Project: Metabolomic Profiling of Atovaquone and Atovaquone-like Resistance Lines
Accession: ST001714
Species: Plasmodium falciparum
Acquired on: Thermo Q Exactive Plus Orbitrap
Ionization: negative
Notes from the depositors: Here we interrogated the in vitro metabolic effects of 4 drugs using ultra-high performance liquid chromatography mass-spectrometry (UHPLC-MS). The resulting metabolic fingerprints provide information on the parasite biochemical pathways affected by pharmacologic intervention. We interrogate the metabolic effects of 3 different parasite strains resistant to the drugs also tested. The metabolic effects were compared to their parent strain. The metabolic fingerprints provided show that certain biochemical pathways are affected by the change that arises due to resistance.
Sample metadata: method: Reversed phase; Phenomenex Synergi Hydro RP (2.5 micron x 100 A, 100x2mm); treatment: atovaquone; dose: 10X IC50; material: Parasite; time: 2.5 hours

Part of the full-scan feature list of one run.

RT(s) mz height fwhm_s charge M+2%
159 300.025 1.1e5 9 1 -
159 163.040 9.0e4 8 - -
160 319.984 1.1e5 8 - -
161 333.049 1.9e5 8 - -
161 487.252 1.7e5 6 1 -
161 344.073 1.5e5 8 1 -
161 338.056 2.2e5 8 1 -
164 415.124 1.6e5 25 - -
164 283.127 9.6e4 6 1 -
165 115.921 2.5e5 50 - -
166 201.957 1.1e5 101 - -
170 293.052 3.5e5 5 1 -
170 136.028 1.4e5 8 - -
170 233.008 9.6e4 8 - -
170 293.020 2.3e5 8 1 -
170 92.025 1.3e5 8 - -
171 299.037 2.5e5 8 1 -
171 375.024 9.3e4 8 1 -
172 215.140 1.5e5 8 1 -
176 137.036 1.4e5 6 - -
180 96.970 6.7e5 64 - -
180 271.055 6.3e5 8 1 -
180 225.017 5.4e5 7 1 -
180 117.929 4.7e5 108 1 -
180 211.010 4.3e5 123 - -
180 217.083 4.1e5 8 1 5
180 263.994 3.7e5 49 1 -
180 291.989 3.4e5 63 1 -
180 214.988 3.1e5 7 1 35
180 141.092 3.1e5 133 1 -
180 234.976 3.0e5 46 1 -
180 130.944 2.7e5 56 - -
180 293.037 2.3e5 8 1 -
180 114.934 2.2e5 121 - -
180 287.020 1.9e5 8 1 -
180 192.088 1.4e5 138 - -
180 158.118 1.4e5 114 - -
180 203.973 1.4e5 44 - -
180 145.062 1.4e5 8 - -
180 288.977 1.3e5 8 - -
